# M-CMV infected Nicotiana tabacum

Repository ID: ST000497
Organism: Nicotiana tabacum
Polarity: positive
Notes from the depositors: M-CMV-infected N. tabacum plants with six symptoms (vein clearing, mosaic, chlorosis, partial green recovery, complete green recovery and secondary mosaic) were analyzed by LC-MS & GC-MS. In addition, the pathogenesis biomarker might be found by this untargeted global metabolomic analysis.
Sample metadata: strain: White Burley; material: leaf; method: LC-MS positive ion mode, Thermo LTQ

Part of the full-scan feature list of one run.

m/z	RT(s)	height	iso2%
729.9	376	1.8e4	-
985.9	376	1.4e4	-
973.8	376	1.2e4	-
920.6	376	1.2e4	-
789.8	376	1.1e4	-
953.8	377	4.2e4	-
863.1	377	3.2e4	-
637.7	377	3.1e4	-
368.6	377	2.9e4	-
948.5	377	2.0e4	-
615.8	377	1.6e4	-
950.8	377	1.5e4	-
668.7	377	1.2e4	-
881.5	377	3.8e4	-
766.4	377	2.1e4	-
385.5	377	2.0e4	-
866.1	377	1.4e4	-
577.7	377	1.3e4	-
312.5	377	1.2e4	-
187.0	378	4.6e4	-
605.8	378	1.2e4	-
599.3	378	1.5e4	-
201.0	379	3.6e4	-
105.1	379	2.1e4	-
204.2	380	5.0e4	-
93.0	380	4.6e4	-
203.1	380	3.3e4	-
206.1	380	1.6e4	-
359.2	380	1.2e4	-
139.1	380	3.4e4	-
200.1	381	3.2e4	-
105.9	382	4.7e4	-
287.0	382	2.7e4	-
232.1	382	1.1e4	-
97.8	383	3.6e4	-
202.1	383	2.5e4	-
165.0	383	2.2e4	-
295.9	383	1.9e4	-
196.9	383	4.5e4	-
94.1	383	1.3e4	-
